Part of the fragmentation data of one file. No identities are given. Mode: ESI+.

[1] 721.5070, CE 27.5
m/z intensidad
75.1055 3
165.8578 4
170.8074 3
274.8586 3
303.8429 4
521.3805 4
721.5071 100

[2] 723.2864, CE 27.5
m/z intensidad
70.0659 37
72.1031 28
120.0810 82
122.0964 39
145.1590 29
148.0757 67
149.0833 94
150.0915 81
162.0553 30
516.1807 33
534.1859 60
566.2121 90
575.0136 30
623.2117 100
641.2148 36

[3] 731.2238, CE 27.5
m/z intensidad
56.9657 20
66.9400 22
80.9026 17
88.0882 17
106.9227 19
111.8719 24
153.1329 21
164.9512 20
404.0938 29
416.0932 33
433.5271 26
442.9781 31
448.1215 43
615.1724 38
694.6627 29
699.1965 83
731.2292 100

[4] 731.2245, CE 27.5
m/z intensidad
70.0659 38
85.9970 27
86.0971 50
93.1254 31
635.7142 46
681.1917 63
699.1923 100
713.2156 61
731.2271 75

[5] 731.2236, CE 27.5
m/z intensidad
58.0507 65
145.1123 81
164.0392 84
178.0853 87
217.1979 98
247.9811 86
634.8159 96
690.4783 100

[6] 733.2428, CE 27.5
m/z intensidad
70.0660 17
74.0989 7
158.0794 7
335.0569 9
425.1118 12
430.7430 11
457.2312 9
599.1885 13
701.2202 38
715.2271 25
733.2443 100

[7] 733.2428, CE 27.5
m/z intensidad
70.0660 17
74.0989 7
158.0794 7
335.0569 9
425.1118 12
430.7430 11
457.2312 9
599.1885 13
701.2202 38
715.2271 25
733.2443 100

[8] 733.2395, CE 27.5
m/z intensidad
70.0656 20
76.8977 11
118.0684 13
269.8488 13
416.0942 21
448.1183 17
623.1853 24
655.2109 42
680.2616 19
715.2280 55
733.2447 100

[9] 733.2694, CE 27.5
m/z intensidad
52.0450 3
70.0659 7
77.8746 4
101.0329 4
132.0427 5
148.0374 8
179.0553 100
191.0569 5
204.0628 68
249.0059 4
361.1377 46
377.0278 5
396.1300 10
431.1719 4
481.7011 5
733.2695 30

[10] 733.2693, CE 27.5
m/z intensidad
70.0659 7
180.0632 17
341.8961 5
341.9392 4
363.0955 5
482.1729 7
508.1505 7
526.1561 15
544.1682 81
576.1942 100
577.1984 7
701.2383 15
703.9396 6
733.2631 15

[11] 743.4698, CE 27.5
m/z intensidad
61.0289 7
67.0549 5
69.0340 6
73.0292 6
79.0550 6
81.0704 11
85.0289 11
91.0397 9
91.0547 7
93.0703 8
95.0859 7
97.0287 11
105.0702 6
133.1600 7
154.0930 7
366.4394 9
491.2583 10
618.9224 7
743.4681 100

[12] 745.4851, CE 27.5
m/z intensidad
57.0344 7
57.0707 6
61.0292 9
67.0551 11
69.0342 10
73.0290 7
79.0552 5
81.0706 12
85.0289 10
93.0703 9
97.0290 8
184.0719 8
491.2627 12
579.7289 6
689.1599 7
745.4833 100

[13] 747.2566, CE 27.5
m/z intensidad
59.0684 15
63.9884 17
70.0659 28
73.1027 16
134.9308 19
167.1530 19
183.9572 19
259.3183 23
321.8812 23
434.1142 26
475.9526 23
509.2318 23
540.1403 28
572.1681 100
590.1849 89
685.6746 27
685.7790 28

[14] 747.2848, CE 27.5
m/z intensidad
87.9612 5
198.0102 5
204.0645 11
317.0916 6
331.1043 10
339.1339 12
360.2865 6
377.1130 7
486.6744 6
532.2042 6
535.5867 6
540.1689 16
558.1832 89
559.1896 8
590.2095 100
715.2577 8
747.2828 22

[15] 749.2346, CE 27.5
m/z intensidad
70.0658 51
202.0104 58
223.2284 52
691.2573 62
708.4846 63
713.2160 100

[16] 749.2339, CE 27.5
m/z intensidad
70.0659 27
85.0771 16
398.1185 18
432.0854 30
542.1329 23
560.1339 52
583.1570 21
592.1627 100
615.1782 36
699.1947 36

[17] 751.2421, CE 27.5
m/z intensidad
60.9155 8
66.0674 7
70.0658 11
70.0908 7
222.0372 9
239.9404 11
418.0380 11
685.9876 12
751.2377 100

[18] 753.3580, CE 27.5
m/z intensidad
56.9655 64
98.9757 66
116.9861 41
140.0016 59
149.0125 35
154.0174 32
158.0132 24
158.9963 29
172.0280 55
177.0074 30
189.0072 34
200.0228 66
212.0235 72
261.0281 24
302.0541 47
316.0688 33
321.0495 100
334.0807 36
362.0750 50
437.0966 32
455.1063 54
693.3375 60

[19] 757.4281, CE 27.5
m/z intensidad
60.0815 10
64.0193 1
71.0737 4
86.0970 38
87.1002 3
98.9848 3
104.1073 3
125.0000 22
126.0042 1
184.0733 100
185.0777 8
247.7912 1
283.1324 1
370.2634 1
589.3254 1
689.1138 2
757.4235 12

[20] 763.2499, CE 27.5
m/z intensidad
70.0658 34
120.0799 20
202.2147 17
268.8803 17
281.8310 19
574.1505 61
597.1621 22
606.1804 100
763.2512 26

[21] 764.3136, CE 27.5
m/z intensidad
70.0656 100
74.0442 46
86.0971 57
204.0659 63
206.1026 64
219.1124 98
222.1002 70
239.1964 77
312.8654 54
439.9693 55
639.8068 59
668.0202 64
681.4838 63

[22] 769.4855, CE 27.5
m/z intensidad
61.0292 27
67.0551 25
69.0345 19
73.0291 18
77.9492 11
79.0548 25
81.0705 15
85.0290 16
91.0547 10
93.0703 18
95.0864 14
97.0287 26
101.0242 15
121.1013 17
240.7763 12
270.9581 11
412.7515 14
491.2617 18
538.3256 11
689.5765 14
769.4859 100

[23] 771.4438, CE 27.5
m/z intensidad
60.0816 13
71.0739 5
86.0970 47
87.1008 7
98.9849 4
124.9998 21
159.8974 3
184.0733 100
185.0777 12
201.0988 3
212.9883 4
265.8279 4
266.2840 4
687.5006 4
687.9981 4
771.4421 59

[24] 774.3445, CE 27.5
m/z intensidad
61.9198 36
87.9324 42
109.0647 100
125.0601 42
181.1221 69
286.8235 50
356.2317 49
443.2394 52

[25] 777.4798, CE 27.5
m/z intensidad
120.0813 4
184.0282 4
207.0438 5
265.1227 6
266.1061 3
283.1330 14
284.1164 4
291.1015 3
306.1495 23
309.1115 8
332.1266 12
372.1974 5
381.2528 12
407.2332 7
425.2431 12
473.2795 5
491.2912 15
517.2674 8
540.5399 3
633.4003 14
717.4576 100
718.4756 5

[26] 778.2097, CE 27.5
m/z intensidad
76.0221 72
84.0451 41
116.0166 54
131.0450 56
162.0222 54
199.0753 65
213.0909 65
221.0390 45
354.0119 46
379.8176 48
398.0002 53
470.1193 100
503.0948 62

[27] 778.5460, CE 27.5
m/z intensidad
55.0548 3
57.0342 8
57.0706 5
58.0659 58
59.0737 14
60.0815 19
67.0549 5
71.0861 4
75.0448 4
81.0699 3
87.0445 5
144.1017 18
162.1127 7
184.0746 4
214.8444 3
236.1491 100
405.2117 3
456.3679 6
474.3781 13
498.8841 3
536.0021 3
778.5453 76

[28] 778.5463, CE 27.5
m/z intensidad
67.0551 47
73.9253 36
74.0872 34
77.0217 39
79.0548 38
81.0707 52
86.0971 62
93.0705 81
95.0863 100
118.0190 44
184.0736 85
238.2599 43
307.2279 96
335.2633 52
349.0210 50
530.3242 45

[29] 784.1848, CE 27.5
m/z intensidad
56.9659 40
157.0294 31
175.0403 15
181.0292 16
204.0463 13
222.0564 31
224.0360 23
234.0545 21
242.0468 14
265.0632 16
278.0451 13
309.0916 12
312.0508 100
330.0623 24
346.0407 19
353.0781 62
387.0666 24
505.1808 14
728.4663 13
754.2142 14
767.5795 14
784.1830 16

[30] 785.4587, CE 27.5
m/z intensidad
176.9172 11
307.9449 12
426.8129 15
785.4583 100

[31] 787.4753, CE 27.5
m/z intensidad
104.9118 3
131.1610 5
248.8354 5
380.6909 5
384.2595 5
787.4748 100

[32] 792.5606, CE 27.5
m/z intensidad
58.0660 57
68.9504 24
81.0710 43
86.0972 35
93.9517 31
107.1337 31
167.7923 36
236.1504 100
497.9989 36
630.5373 47
653.7226 37

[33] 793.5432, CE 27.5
m/z intensidad
58.0660 8
236.2426 9
375.3411 10
428.3760 9
501.3988 10
536.2778 10
793.5435 100

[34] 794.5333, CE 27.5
m/z intensidad
86.0971 76
101.9567 39
118.1555 52
153.0543 50
184.0728 86
236.1487 76
285.0336 61
523.6945 50
707.4630 100
794.5302 57

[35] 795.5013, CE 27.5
m/z intensidad
57.0712 5
61.0293 15
67.0551 21
69.0344 11
73.0292 9
81.0707 10
85.0213 7
85.0291 17
86.0973 8
91.0399 7
93.0710 13
95.0862 11
97.0292 12
289.7219 8
464.7718 8
795.5026 100

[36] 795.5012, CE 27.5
m/z intensidad
61.0291 12
67.0550 9
69.0344 9
81.0707 14
86.0971 14
111.1244 9
125.9415 9
171.1917 11
184.0737 26
276.7502 12
517.2780 16
692.1951 13
776.7538 11
795.4976 100

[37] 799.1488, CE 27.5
m/z intensidad
64.9194 59
84.9869 61
186.1443 70
264.9803 79
354.0786 77
368.2618 87
398.4590 74
425.9904 99
694.0624 100

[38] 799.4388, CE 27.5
m/z intensidad
58.0658 19
68.0915 9
86.0969 10
195.2307 10
196.8417 11
236.1494 33
265.0495 10
267.0141 12
367.3550 30
368.3610 20
481.6819 13
749.5818 14
799.4368 100

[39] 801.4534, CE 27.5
m/z intensidad
58.0656 5
67.0550 7
126.1564 5
184.0728 8
345.8203 8
388.6625 8
480.4738 9
528.2026 8
801.4564 100

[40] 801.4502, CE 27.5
m/z intensidad
56.0767 36
184.0741 100
334.1111 46
343.7525 51
442.2775 50

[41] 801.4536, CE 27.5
m/z intensidad
89.2052 3
129.9230 4
185.6125 4
335.6451 5
801.4541 100

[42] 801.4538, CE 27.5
m/z intensidad
73.0920 14
168.9628 22
224.9157 18
239.8798 23
352.1718 21
801.4575 100

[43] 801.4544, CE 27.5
m/z intensidad
96.1230 11
177.1441 13
184.0731 18
397.4581 16
480.1610 14
647.0062 14
756.3936 17
801.4489 100

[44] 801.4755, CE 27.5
m/z intensidad
57.0342 5
61.0292 13
67.0549 15
69.0343 10
73.0290 6
79.0548 9
81.0342 6
81.0704 14
85.0291 14
91.0391 7
91.0545 6
93.0703 12
97.0286 9
101.0243 5
121.1015 6
184.0729 8
204.7708 5
756.2859 9
801.4755 100

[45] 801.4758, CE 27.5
m/z intensidad
67.0552 15
69.0342 12
93.0706 11
111.8932 10
139.9939 10
145.9615 10
402.2054 11
430.3505 11
444.8760 10
509.5947 12
511.7672 12
801.4767 100

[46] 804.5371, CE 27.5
m/z intensidad
60.0815 7
65.9170 2
71.0736 6
86.0970 44
93.9542 2
98.9846 4
104.1074 4
106.1373 1
114.0556 2
124.9998 22
184.0733 100
197.9659 2
389.3260 2
420.7655 2
731.5753 2

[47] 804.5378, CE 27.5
m/z intensidad
60.0815 10
69.8775 1
71.0737 6
72.0287 1
86.0969 46
98.9846 2
102.9401 1
104.1075 2
124.9999 23
157.8380 1
166.0260 2
184.0733 100
260.8833 1
524.2049 1
554.7438 1
611.0645 1
786.5234 2

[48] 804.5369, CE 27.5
m/z intensidad
56.0502 1
60.0816 10
71.0736 5
86.0969 44
98.9846 3
104.1076 3
125.0000 25
166.0262 1
184.0733 100
804.5383 7

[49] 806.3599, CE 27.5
m/z intensidad
70.0658 100
75.9517 22
84.0811 27
114.0245 24
163.0869 56
172.0383 25
186.9239 30
204.0652 51
228.2467 28
378.9965 31
395.2635 29
468.2189 30
600.9941 30
690.3637 31

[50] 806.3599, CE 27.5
m/z intensidad
70.0658 100
75.9517 22
84.0811 27
114.0245 24
163.0869 56
172.0383 25
186.9239 30
204.0652 51
228.2467 28
378.9965 31
395.2635 29
468.2189 30
600.9941 30
690.3637 31

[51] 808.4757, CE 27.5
m/z intensidad
60.0815 7
84.9517 3
86.0970 42
125.0000 21
184.0733 100
213.7533 3
220.7526 3
296.2956 3
298.8844 3
333.3716 3
676.9365 4

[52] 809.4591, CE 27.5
m/z intensidad
95.9315 9
178.8490 8
184.0733 9
214.1257 9
472.4512 9
603.1737 10
722.5043 14
809.4547 100

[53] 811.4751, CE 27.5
m/z intensidad
70.9390 26
73.9865 28
130.8407 26
181.1423 32
233.2742 31
261.8765 30
356.3461 32
366.1273 34
811.4719 100

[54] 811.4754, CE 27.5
m/z intensidad
78.1106 25
96.0811 25
103.8880 29
184.0750 40
811.4760 100

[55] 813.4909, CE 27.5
m/z intensidad
223.0965 10
226.9892 10
256.0957 12
322.2706 10
587.9425 11
732.8394 12
735.1326 12
813.4901 100

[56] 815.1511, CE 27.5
m/z intensidad
56.9262 1
74.9887 2
118.0685 2
119.0349 2
166.9845 2
287.0546 100
373.7961 2
384.6951 2
463.0870 17
535.6592 2
639.1136 8
701.3626 3

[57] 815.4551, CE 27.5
m/z intensidad
65.0791 10
69.0336 12
79.0549 14
80.0680 10
81.0705 15
97.0288 17
289.0942 15
390.0548 14
556.1718 17
639.0748 16
764.0731 16
815.4515 100

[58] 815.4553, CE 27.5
m/z intensidad
57.0343 7
61.0291 11
66.0617 5
67.0549 18
69.0342 15
73.0290 8
79.0547 10
81.0704 21
85.0291 22
91.0396 13
91.0549 7
93.0704 16
97.0290 7
152.0567 8
184.0732 9
597.1898 10
815.4541 100

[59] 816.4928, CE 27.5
m/z intensidad
71.0735 13
76.0169 11
78.9410 10
86.0971 100
162.9564 38
184.0731 13
186.2364 14
202.0578 15
231.1583 14
235.9121 14
620.3215 16
673.8732 22
756.2350 22
757.4125 21

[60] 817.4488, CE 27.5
m/z intensidad
76.8804 11
104.0518 11
184.0736 21
194.9275 14
236.1501 14
240.0836 14
418.4094 19
817.4500 100

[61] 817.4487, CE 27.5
m/z intensidad
103.0653 14
105.9460 16
123.9119 19
148.1326 17
174.9775 14
223.1677 16
333.7994 18
479.3120 18
522.4567 17
599.7601 18
613.8864 21
788.8588 20
817.4469 100

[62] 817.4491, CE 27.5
m/z intensidad
59.0905 4
87.9943 5
184.0730 5
189.1282 6
593.5609 8
607.3837 7
650.2748 8
817.4513 100

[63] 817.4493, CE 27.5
m/z intensidad
61.6635 5
68.0843 5
69.6194 5
73.8242 5
78.7854 5
85.8136 6
98.0204 7
137.4727 6
817.4485 100

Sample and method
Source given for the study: Marchantia polymorpha
MS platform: Q Exactive
Project: Reference metabolome of Marchantia polymorpha, several tissues, redundant spectra removed
